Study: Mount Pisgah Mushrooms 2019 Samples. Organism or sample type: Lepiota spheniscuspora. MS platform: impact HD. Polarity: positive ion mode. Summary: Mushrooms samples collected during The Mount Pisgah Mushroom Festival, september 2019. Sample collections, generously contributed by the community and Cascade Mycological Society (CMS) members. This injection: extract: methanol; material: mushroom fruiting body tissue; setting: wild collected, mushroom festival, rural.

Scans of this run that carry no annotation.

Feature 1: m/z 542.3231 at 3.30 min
125.999 / 29
127.007 / 271
145.019 / 54
184.070 / 30
185.078 / 820
186.084 / 218
187.076 / 36
230.079 / 56
249.127 / 38
321.152 / 35
403.234 / 40
421.245 / 105
422.249 / 31
437.241 / 29
480.321 / 42
498.332 / 999
499.335 / 341
500.333 / 90

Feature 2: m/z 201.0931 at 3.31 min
67.022 / 155
71.015 / 43
79.024 / 58
81.038 / 92
83.019 / 40
85.036 / 36
91.025 / 307
93.041 / 196
95.057 / 999
96.060 / 40
107.056 / 57
109.038 / 51
109.074 / 261
119.058 / 93
127.006 / 36
137.070 / 94
142.052 / 41
158.071 / 46

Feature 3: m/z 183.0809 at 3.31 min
67.023 / 190
71.017 / 106
79.026 / 116
91.024 / 479
92.029 / 151
95.057 / 999
96.056 / 99
97.940 / 110
107.023 / 90
107.057 / 94
109.073 / 135
117.043 / 100
119.060 / 219
127.007 / 127
137.071 / 128
147.057 / 160
165.068 / 156
167.017 / 151

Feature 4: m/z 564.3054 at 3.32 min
147.983 / 20
148.990 / 50
163.979 / 39
164.987 / 58
207.060 / 29
210.131 / 22
317.198 / 49
335.208 / 179
336.214 / 41
461.239 / 356
462.243 / 104
463.238 / 26
475.219 / 30
477.235 / 999
478.238 / 309
479.236 / 73
505.228 / 57
564.305 / 196

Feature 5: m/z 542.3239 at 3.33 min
125.999 / 45
127.007 / 357
145.019 / 68
184.070 / 33
185.078 / 999
186.084 / 246
187.076 / 42
230.078 / 44
249.125 / 31
321.151 / 45
403.234 / 27
421.245 / 99
437.241 / 75
480.320 / 27
496.315 / 64
498.332 / 981
499.335 / 298
500.334 / 88

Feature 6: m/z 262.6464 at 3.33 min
93.041 / 84
107.058 / 80
109.073 / 57
119.058 / 58
124.990 / 65
127.007 / 999
128.007 / 56
143.003 / 74
145.019 / 64
145.054 / 94
151.087 / 100
171.002 / 65
185.078 / 139
186.086 / 595
187.089 / 72
230.080 / 180
249.128 / 122
261.110 / 60

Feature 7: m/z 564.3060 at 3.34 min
148.990 / 43
164.988 / 56
207.062 / 38
335.208 / 202
336.212 / 71
420.277 / 34
459.226 / 48
461.238 / 360
462.243 / 99
463.243 / 33
475.219 / 115
476.218 / 33
477.234 / 999
478.238 / 329
479.237 / 86
505.230 / 59
562.292 / 34
564.305 / 203

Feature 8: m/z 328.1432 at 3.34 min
156.058 / 188
168.058 / 69
184.056 / 107
185.063 / 180
198.072 / 46
236.127 / 258
237.129 / 48
254.138 / 384
255.142 / 52
264.124 / 999
265.127 / 142
270.062 / 41
282.135 / 569
283.139 / 81
292.120 / 294
293.122 / 51
310.131 / 105
328.144 / 221

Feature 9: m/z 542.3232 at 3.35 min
125.999 / 29
127.007 / 288
145.019 / 62
184.070 / 30
185.078 / 784
186.084 / 237
187.079 / 30
230.079 / 50
321.152 / 36
403.234 / 44
421.246 / 128
422.250 / 38
437.241 / 80
480.320 / 46
496.315 / 59
498.332 / 999
499.335 / 343
500.333 / 90

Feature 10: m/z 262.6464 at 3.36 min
81.040 / 60
83.055 / 41
91.025 / 43
93.040 / 49
95.057 / 51
99.992 / 44
109.074 / 127
124.991 / 89
127.007 / 999
128.010 / 61
145.052 / 85
171.001 / 71
185.079 / 106
186.085 / 524
187.089 / 57
191.043 / 54
230.080 / 205
249.127 / 159

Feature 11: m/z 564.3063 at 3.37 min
147.982 / 20
148.990 / 37
163.980 / 27
164.987 / 53
207.062 / 25
317.195 / 38
335.209 / 158
336.212 / 42
461.240 / 377
462.243 / 121
463.240 / 28
475.219 / 37
477.235 / 999
478.239 / 293
479.235 / 75
505.229 / 41
520.315 / 24
564.308 / 171

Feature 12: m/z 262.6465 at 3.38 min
81.039 / 89
105.041 / 57
107.058 / 59
109.073 / 57
124.991 / 88
125.997 / 81
127.006 / 999
129.003 / 52
143.061 / 51
145.052 / 57
159.057 / 89
170.052 / 55
185.077 / 150
186.086 / 587
205.068 / 50
230.079 / 194
238.090 / 83
249.124 / 56

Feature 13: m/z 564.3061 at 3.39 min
164.989 / 34
207.061 / 22
333.194 / 59
335.209 / 104
336.211 / 28
459.223 / 118
461.239 / 414
462.243 / 127
463.238 / 37
475.220 / 282
476.222 / 70
477.236 / 999
478.238 / 283
479.237 / 77
505.230 / 53
520.314 / 33
562.289 / 85
564.304 / 170

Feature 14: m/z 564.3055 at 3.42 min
148.990 / 49
164.986 / 42
333.194 / 90
335.210 / 156
336.214 / 42
459.223 / 154
460.226 / 41
461.239 / 414
462.242 / 115
463.240 / 33
475.219 / 451
476.223 / 122
477.235 / 999
478.235 / 283
479.238 / 71
505.234 / 39
562.292 / 135
564.305 / 196

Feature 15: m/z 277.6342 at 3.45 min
91.025 / 85
93.041 / 68
105.040 / 94
111.053 / 68
121.037 / 79
125.998 / 122
127.007 / 999
128.008 / 78
145.078 / 77
149.073 / 67
170.999 / 83
177.069 / 108
185.077 / 452
186.086 / 923
187.087 / 101
208.116 / 84
209.092 / 78
230.078 / 205

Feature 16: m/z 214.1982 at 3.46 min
71.053 / 159
77.005 / 56
84.928 / 164
86.066 / 277
100.084 / 999
101.088 / 79
105.006 / 55
105.042 / 69
130.039 / 66
156.072 / 72
169.068 / 61
170.076 / 71
189.021 / 85
214.199 / 150

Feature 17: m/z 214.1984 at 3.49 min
84.930 / 65
86.065 / 150
91.024 / 49
100.083 / 203
107.056 / 37
115.028 / 34
117.043 / 43
119.058 / 42
132.077 / 62
141.044 / 62
154.044 / 49
167.048 / 66
168.059 / 127
169.068 / 999
170.073 / 230
171.073 / 40
182.074 / 51
212.125 / 239

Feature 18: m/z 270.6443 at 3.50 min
95.021 / 82
107.022 / 60
125.999 / 80
127.007 / 999
128.010 / 75
133.077 / 61
143.005 / 54
151.090 / 97
152.988 / 101
163.090 / 87
171.001 / 284
177.105 / 67
185.077 / 262
186.085 / 578
187.090 / 52
223.116 / 100
230.079 / 297
249.126 / 109

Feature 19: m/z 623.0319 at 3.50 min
331.942 / 90
351.949 / 64
373.954 / 42
393.962 / 187
413.971 / 123
415.967 / 110
455.983 / 141
457.980 / 53
475.987 / 171
477.984 / 278
478.983 / 43
540.004 / 862
541.008 / 86
558.013 / 274
623.032 / 999

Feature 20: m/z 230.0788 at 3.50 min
86.066 / 62
91.025 / 63
93.040 / 40
99.992 / 139
105.043 / 83
117.042 / 42
127.007 / 999
128.007 / 50
129.004 / 44
140.047 / 37
143.004 / 106
152.992 / 55
159.072 / 58
166.100 / 39
170.999 / 41
172.063 / 39
185.087 / 42
186.089 / 79

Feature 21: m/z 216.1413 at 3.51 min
85.035 / 83
86.066 / 999
87.070 / 67
91.024 / 37
95.055 / 29
100.084 / 31
105.043 / 48
126.012 / 139
130.039 / 29
132.078 / 341
133.078 / 33
143.054 / 47
144.058 / 176
154.046 / 29
169.077 / 26
171.011 / 53
172.056 / 27
214.070 / 61

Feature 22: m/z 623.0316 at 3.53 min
289.930 / 60
331.944 / 68
351.948 / 56
353.945 / 47
393.964 / 167
413.970 / 98
415.964 / 111
455.982 / 185
457.979 / 59
475.989 / 193
477.985 / 310
540.003 / 822
541.005 / 82
558.015 / 252
623.032 / 999

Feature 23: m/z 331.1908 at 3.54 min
105.041 / 47
112.084 / 30
118.038 / 68
127.007 / 21
130.040 / 37
132.056 / 149
143.050 / 24
144.057 / 999
145.060 / 101
146.036 / 248
154.099 / 21
170.038 / 28
171.070 / 75
185.078 / 32
188.050 / 142
189.054 / 18
217.080 / 42
329.211 / 50

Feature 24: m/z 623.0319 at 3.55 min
289.930 / 43
290.915 / 41
331.943 / 86
351.949 / 58
353.946 / 41
393.963 / 155
413.969 / 101
415.964 / 86
455.980 / 141
457.979 / 43
475.987 / 152
477.983 / 264
540.003 / 823
541.009 / 69
558.014 / 251
623.031 / 999

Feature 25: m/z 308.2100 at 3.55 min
100.083 / 94
105.042 / 369
110.045 / 90
127.008 / 145
136.052 / 110
152.050 / 180
179.108 / 135
190.102 / 122
192.078 / 92
220.155 / 92
262.202 / 190
263.139 / 132
266.159 / 128
289.214 / 170
290.198 / 425
291.200 / 132
306.160 / 287
308.212 / 999

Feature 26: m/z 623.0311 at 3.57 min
287.934 / 39
289.930 / 55
329.947 / 47
331.944 / 73
351.949 / 60
353.945 / 39
393.963 / 165
413.970 / 92
415.964 / 96
455.981 / 148
457.977 / 41
475.988 / 168
477.983 / 279
540.003 / 876
541.004 / 126
558.014 / 267
559.020 / 38
623.031 / 999

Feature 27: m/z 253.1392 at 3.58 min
94.995 / 124
99.051 / 125
105.042 / 100
106.037 / 311
127.086 / 262
145.077 / 81
153.039 / 71
160.088 / 92
162.105 / 194
178.104 / 95
206.098 / 162
208.097 / 524
209.098 / 120
221.111 / 612
236.096 / 73
239.122 / 999
240.125 / 208
251.200 / 106

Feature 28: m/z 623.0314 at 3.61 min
289.928 / 46
295.212 / 61
331.943 / 60
351.952 / 62
393.963 / 162
395.957 / 41
413.969 / 76
415.966 / 110
455.981 / 143
457.974 / 40
475.989 / 167
477.984 / 288
540.003 / 905
541.010 / 103
558.014 / 263
623.032 / 999

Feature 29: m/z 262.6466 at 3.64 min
94.037 / 161
95.057 / 131
105.043 / 146
124.990 / 136
125.998 / 204
127.007 / 999
151.009 / 140
165.024 / 169
170.053 / 190
171.001 / 477
176.124 / 184
177.107 / 233
185.078 / 525
186.086 / 590
188.077 / 135
229.072 / 134
230.080 / 276
261.129 / 135

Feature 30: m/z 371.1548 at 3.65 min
79.024 / 34
88.977 / 33
89.011 / 61
97.072 / 31
105.042 / 70
109.074 / 91
114.010 / 36
120.055 / 87
127.006 / 69
127.086 / 44
136.010 / 34
142.008 / 548
143.010 / 43
159.061 / 999
160.064 / 109
170.005 / 64
185.077 / 43
369.209 / 33

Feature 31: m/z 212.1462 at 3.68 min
67.021 / 38
69.002 / 83
70.033 / 183
71.038 / 21
83.055 / 25
84.928 / 65
86.030 / 815
87.032 / 28
93.039 / 16
98.031 / 999
99.036 / 54
100.041 / 19
105.044 / 20
109.073 / 110
127.007 / 34
127.086 / 193
155.130 / 21
169.067 / 24

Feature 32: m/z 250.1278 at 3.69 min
74.995 / 77
86.066 / 595
91.025 / 999
92.028 / 100
105.042 / 393
115.026 / 24
118.038 / 64
127.006 / 23
132.078 / 55
134.071 / 126
141.049 / 37
142.052 / 23
143.055 / 24
156.059 / 92
158.074 / 30
165.116 / 24
204.123 / 28
233.146 / 46

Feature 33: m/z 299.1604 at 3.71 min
81.040 / 74
84.930 / 70
91.025 / 69
107.058 / 100
109.073 / 71
127.006 / 140
128.041 / 102
132.054 / 84
133.076 / 90
145.082 / 92
157.078 / 72
167.064 / 75
168.058 / 70
197.115 / 68
209.110 / 77
227.148 / 69
297.209 / 72
299.161 / 999

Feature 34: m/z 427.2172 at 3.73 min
105.042 / 23
110.044 / 7
139.025 / 7
185.077 / 9
280.120 / 14
297.148 / 149
298.151 / 22
299.146 / 7
307.136 / 9
325.144 / 20
353.144 / 28
354.143 / 9
407.290 / 9
409.205 / 44
410.210 / 12
425.254 / 9
425.296 / 11
427.217 / 999

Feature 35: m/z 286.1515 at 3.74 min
81.038 / 117
84.998 / 86
86.067 / 190
96.013 / 78
105.042 / 160
109.036 / 88
112.998 / 119
124.014 / 71
127.008 / 201
137.034 / 476
138.037 / 114
155.047 / 254
166.064 / 999
167.068 / 113
180.083 / 128
185.078 / 90
222.130 / 112
226.144 / 82

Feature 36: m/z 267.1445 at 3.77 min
79.022 / 87
81.038 / 102
105.041 / 106
106.038 / 164
109.072 / 92
118.038 / 87
127.006 / 285
136.037 / 102
137.035 / 999
138.035 / 109
146.074 / 110
157.077 / 116
158.074 / 133
173.096 / 110
185.078 / 123
186.085 / 114
202.140 / 427
203.141 / 146

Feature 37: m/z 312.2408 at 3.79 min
83.053 / 149
84.050 / 77
110.045 / 76
111.028 / 83
123.088 / 72
140.119 / 999
141.123 / 132
149.076 / 75
151.086 / 76
169.076 / 72
185.080 / 80
201.091 / 75
202.031 / 93
212.097 / 77
220.110 / 86
223.187 / 94
226.140 / 89
227.077 / 87

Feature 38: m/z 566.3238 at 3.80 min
127.007 / 203
166.111 / 73
184.070 / 523
185.077 / 413
186.085 / 540
199.094 / 371
212.103 / 227
230.079 / 639
231.082 / 93
282.188 / 156
319.214 / 999
320.219 / 230
445.250 / 134
504.324 / 312
505.323 / 132
522.332 / 890
523.337 / 181
524.330 / 107

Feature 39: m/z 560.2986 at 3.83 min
87.991 / 99
114.029 / 94
127.086 / 217
130.024 / 379
142.025 / 103
159.061 / 989
160.065 / 104
162.000 / 184
179.027 / 379
191.029 / 999
202.107 / 278
256.139 / 117
287.129 / 466
305.140 / 130
317.140 / 132
343.158 / 333
371.154 / 134
560.299 / 118

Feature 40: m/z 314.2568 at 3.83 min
81.040 / 68
86.065 / 101
93.040 / 60
95.056 / 64
97.072 / 93
105.041 / 56
107.059 / 81
109.074 / 117
114.101 / 999
115.104 / 66
119.060 / 45
145.078 / 49
147.093 / 40
155.083 / 37
158.093 / 37
165.107 / 43
223.186 / 131
314.255 / 70

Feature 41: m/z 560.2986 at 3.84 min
87.991 / 105
114.028 / 107
127.086 / 235
130.024 / 427
142.008 / 94
142.025 / 112
159.062 / 999
160.064 / 104
161.999 / 245
179.027 / 319
191.029 / 907
202.107 / 259
256.139 / 94
287.130 / 439
288.129 / 93
305.140 / 128
343.158 / 306
371.155 / 94

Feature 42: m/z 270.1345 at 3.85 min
105.042 / 47
141.045 / 60
143.036 / 41
167.006 / 34
167.051 / 361
168.059 / 999
169.064 / 129
180.060 / 85
181.072 / 30
182.076 / 238
194.076 / 348
195.083 / 121
196.091 / 29
208.094 / 162
209.101 / 121
224.126 / 831
225.130 / 119
242.138 / 164

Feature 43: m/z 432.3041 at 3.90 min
105.042 / 547
106.045 / 75
159.062 / 42
185.079 / 46
192.082 / 166
216.157 / 313
228.116 / 38
234.169 / 384
235.173 / 86
262.164 / 105
276.183 / 140
277.185 / 39
335.184 / 44
374.258 / 63
414.292 / 56
416.308 / 95
430.289 / 341
432.304 / 999

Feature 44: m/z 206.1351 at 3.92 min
77.007 / 79
79.024 / 102
84.928 / 27
103.026 / 127
104.033 / 13
105.016 / 20
105.042 / 999
106.045 / 39
118.995 / 14
119.060 / 19
121.036 / 18
134.070 / 13
135.058 / 15
142.983 / 13
158.096 / 27
189.109 / 14

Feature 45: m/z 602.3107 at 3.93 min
155.066 / 270
157.063 / 212
161.999 / 377
175.077 / 79
179.027 / 999
180.032 / 79
233.043 / 226
277.202 / 525
278.208 / 124
295.214 / 199
308.078 / 129
370.230 / 228
455.252 / 223
456.254 / 93
473.261 / 212
527.274 / 145
528.276 / 95
602.310 / 119

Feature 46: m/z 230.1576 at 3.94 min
72.050 / 34
85.034 / 35
86.066 / 999
87.069 / 55
105.042 / 56
127.005 / 145
129.044 / 69
131.045 / 33
142.056 / 33
146.093 / 333
156.058 / 63
169.070 / 40
170.075 / 40
184.054 / 269
184.091 / 259
186.071 / 33
212.088 / 988
213.094 / 95

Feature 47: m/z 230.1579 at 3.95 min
85.035 / 43
86.066 / 999
87.068 / 29
105.042 / 79
124.061 / 39
127.007 / 98
129.045 / 84
141.046 / 44
146.094 / 512
147.098 / 37
156.058 / 115
157.062 / 42
169.066 / 48
170.073 / 63
184.056 / 136
184.092 / 70
212.089 / 298
213.092 / 37

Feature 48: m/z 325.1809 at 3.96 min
105.042 / 122
106.044 / 40
119.058 / 54
123.054 / 40
125.998 / 73
127.006 / 153
168.059 / 55
169.080 / 40
185.079 / 120
186.083 / 109
192.121 / 66
199.085 / 42
226.142 / 280
282.135 / 53
294.099 / 132
305.246 / 42
309.121 / 65
325.180 / 999

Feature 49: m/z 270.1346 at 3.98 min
115.027 / 92
130.040 / 68
140.025 / 52
141.046 / 363
142.042 / 187
153.034 / 54
154.042 / 49
156.058 / 52
167.051 / 151
168.059 / 999
169.064 / 192
181.067 / 51
182.075 / 156
194.077 / 55
195.085 / 62
224.126 / 758
225.129 / 92
242.137 / 115

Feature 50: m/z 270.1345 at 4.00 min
115.028 / 103
130.040 / 78
140.025 / 72
141.046 / 400
142.042 / 200
153.034 / 56
154.042 / 56
167.051 / 197
168.059 / 999
169.065 / 184
181.068 / 57
182.076 / 153
194.077 / 57
195.085 / 75
222.111 / 62
224.126 / 619
225.129 / 74
242.138 / 82

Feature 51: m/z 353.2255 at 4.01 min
105.041 / 142
107.059 / 148
121.075 / 180
127.007 / 999
130.061 / 253
139.009 / 142
140.084 / 236
152.083 / 400
161.084 / 491
164.085 / 150
185.076 / 133
186.082 / 216
196.080 / 199
206.139 / 139
208.149 / 492
238.125 / 221
253.122 / 246
351.205 / 329

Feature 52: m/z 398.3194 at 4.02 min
84.053 / 182
102.061 / 153
105.043 / 293
130.062 / 368
140.082 / 389
152.084 / 983
153.089 / 229
163.086 / 145
178.063 / 144
185.078 / 192
196.077 / 538
200.181 / 378
206.137 / 180
208.151 / 999
209.095 / 143
228.179 / 254
293.200 / 143
307.226 / 225

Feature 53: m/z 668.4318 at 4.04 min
127.006 / 215
145.018 / 114
212.104 / 122
230.081 / 50
253.121 / 390
254.123 / 77
255.124 / 51
311.191 / 237
312.198 / 168
352.196 / 46
421.244 / 107
547.356 / 149
548.357 / 80
565.367 / 48
622.030 / 47
624.440 / 999
625.444 / 415
626.444 / 134

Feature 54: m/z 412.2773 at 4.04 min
103.026 / 50
105.042 / 999
106.046 / 140
116.048 / 35
206.096 / 39
249.148 / 42
272.186 / 73
287.105 / 38
290.198 / 414
291.202 / 101
293.207 / 42
351.173 / 51
369.186 / 67
387.198 / 110
394.259 / 126
395.265 / 72
410.259 / 166
412.278 / 762

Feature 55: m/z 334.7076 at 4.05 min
105.042 / 95
120.053 / 114
127.007 / 999
127.085 / 67
128.011 / 62
139.008 / 132
149.109 / 113
171.000 / 99
185.078 / 89
186.084 / 106
195.118 / 70
253.122 / 899
254.124 / 181
297.113 / 90
312.198 / 851
313.201 / 116
316.255 / 119
317.247 / 67

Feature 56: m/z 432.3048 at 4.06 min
83.055 / 86
105.042 / 999
106.046 / 85
111.053 / 111
139.088 / 107
157.063 / 122
163.090 / 106
209.099 / 201
216.157 / 180
234.168 / 721
235.173 / 118
260.186 / 524
261.189 / 86
275.186 / 92
293.198 / 522
294.203 / 107
414.293 / 210
432.304 / 246

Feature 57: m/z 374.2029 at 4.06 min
103.026 / 50
105.042 / 999
106.045 / 82
159.061 / 36
168.059 / 176
169.064 / 38
173.076 / 33
182.077 / 82
194.079 / 22
224.126 / 422
225.128 / 56
242.139 / 288
243.141 / 39
252.121 / 28
270.135 / 33
358.189 / 21
372.256 / 22
374.203 / 262

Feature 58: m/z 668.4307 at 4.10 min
127.007 / 194
145.019 / 114
185.077 / 74
212.103 / 139
253.122 / 445
254.127 / 63
299.129 / 66
311.191 / 242
312.197 / 234
325.180 / 53
356.188 / 78
359.166 / 117
421.244 / 88
547.353 / 106
565.366 / 64
624.439 / 999
625.445 / 459
626.446 / 149

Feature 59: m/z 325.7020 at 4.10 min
95.055 / 327
105.041 / 518
119.064 / 173
127.008 / 999
151.088 / 201
158.083 / 230
185.079 / 913
186.083 / 429
193.103 / 241
199.139 / 208
209.109 / 181
232.126 / 239
250.152 / 184
253.120 / 453
279.152 / 221
308.174 / 201
323.148 / 206
323.190 / 212

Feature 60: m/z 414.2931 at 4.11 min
105.042 / 241
106.045 / 25
170.096 / 11
204.157 / 22
208.114 / 10
214.141 / 27
232.153 / 69
233.156 / 10
244.154 / 16
256.192 / 40
257.193 / 12
262.166 / 13
276.182 / 29
292.212 / 10
312.188 / 11
396.282 / 29
397.286 / 10
414.294 / 999

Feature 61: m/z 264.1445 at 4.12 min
86.066 / 695
87.070 / 58
91.025 / 999
92.028 / 40
97.037 / 18
105.042 / 28
136.906 / 16
146.094 / 196
147.096 / 22
175.041 / 32
203.068 / 18
204.117 / 28
205.125 / 16
220.093 / 19
248.093 / 67

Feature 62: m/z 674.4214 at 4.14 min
125.999 / 25
127.006 / 35
171.000 / 11
185.078 / 999
186.083 / 203
187.075 / 42
228.062 / 11
229.071 / 92
230.079 / 234
231.080 / 27
612.419 / 38
613.425 / 19
630.430 / 259
631.434 / 118
632.432 / 32
656.408 / 15
657.412 / 10
674.421 / 227

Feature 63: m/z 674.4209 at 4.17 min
125.999 / 20
127.006 / 35
170.053 / 15
185.078 / 999
186.083 / 226
187.074 / 33
228.063 / 15
229.072 / 98
230.079 / 227
231.083 / 37
612.419 / 50
613.412 / 15
628.413 / 18
630.431 / 204
631.432 / 94
632.436 / 28
656.408 / 22
674.419 / 171

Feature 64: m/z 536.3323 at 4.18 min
86.066 / 88
98.955 / 25
104.079 / 235
105.044 / 26
124.978 / 46
127.006 / 23
129.074 / 28
184.053 / 999
185.056 / 58
258.096 / 29
477.190 / 27
500.310 / 31
518.323 / 195
519.325 / 83
520.336 / 25
533.369 / 39
534.320 / 39
536.340 / 43

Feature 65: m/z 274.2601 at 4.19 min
70.033 / 21
85.073 / 5
88.046 / 80
102.063 / 42
106.059 / 91
212.220 / 12
230.231 / 25
256.249 / 185
257.253 / 24
274.260 / 999

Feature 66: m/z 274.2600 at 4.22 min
70.034 / 16
81.037 / 7
84.015 / 10
84.928 / 14
88.046 / 88
99.017 / 9
100.046 / 8
102.063 / 42
105.042 / 81
106.058 / 88
107.059 / 9
149.072 / 9
155.046 / 9
212.219 / 16
230.230 / 28
256.248 / 196
257.253 / 22
274.259 / 999

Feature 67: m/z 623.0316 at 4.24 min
289.931 / 43
331.942 / 72
351.950 / 68
393.961 / 148
413.968 / 88
415.967 / 105
455.981 / 158
457.976 / 62
475.988 / 171
477.983 / 274
540.004 / 861
541.003 / 87
558.015 / 249
623.032 / 999

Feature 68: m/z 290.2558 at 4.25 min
74.028 / 31
88.046 / 188
89.051 / 18
118.060 / 79
122.055 / 38
228.217 / 13
242.231 / 999
243.235 / 123
272.245 / 60
290.255 / 411

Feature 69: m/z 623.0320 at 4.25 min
289.932 / 45
290.916 / 38
331.943 / 83
351.952 / 80
353.946 / 40
393.962 / 152
413.972 / 83
415.966 / 114
455.981 / 132
475.990 / 139
477.987 / 293
478.985 / 48
540.003 / 919
541.005 / 67
558.014 / 279
559.021 / 39
623.031 / 999

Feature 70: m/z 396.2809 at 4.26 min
103.028 / 26
105.042 / 681
106.046 / 51
127.007 / 40
170.063 / 38
194.101 / 54
212.109 / 70
272.191 / 21
274.202 / 31
283.137 / 31
290.197 / 69
292.216 / 34
347.261 / 23
377.251 / 79
378.260 / 24
394.266 / 999
394.323 / 37
396.279 / 780

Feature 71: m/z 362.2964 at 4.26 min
105.041 / 72
109.074 / 69
125.996 / 67
127.006 / 67
137.032 / 62
175.126 / 61
185.078 / 64
196.112 / 62
274.204 / 300
290.199 / 337
292.214 / 615
293.217 / 97
317.152 / 99
317.216 / 64
344.211 / 83
345.280 / 62
360.280 / 494
362.294 / 999

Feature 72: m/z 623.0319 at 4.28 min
289.931 / 51
331.941 / 76
351.950 / 61
393.963 / 158
413.968 / 96
415.966 / 89
455.980 / 141
457.977 / 46
475.989 / 157
477.984 / 254
540.003 / 751
541.008 / 84
558.014 / 225
623.031 / 999

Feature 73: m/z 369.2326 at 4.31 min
91.025 / 64
105.042 / 145
111.053 / 67
143.062 / 72
171.059 / 134
173.074 / 106
195.099 / 67
197.110 / 69
232.190 / 216
233.191 / 90
251.163 / 999
252.168 / 140
291.200 / 115
293.175 / 301
294.183 / 81
307.223 / 99
319.212 / 94
367.237 / 86

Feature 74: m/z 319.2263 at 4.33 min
85.034 / 28
86.066 / 999
87.070 / 40
103.025 / 17
105.042 / 911
106.044 / 65
122.070 / 225
123.072 / 14
148.052 / 12
170.133 / 259
171.135 / 22
176.123 / 10
198.129 / 38
218.135 / 18
235.166 / 49
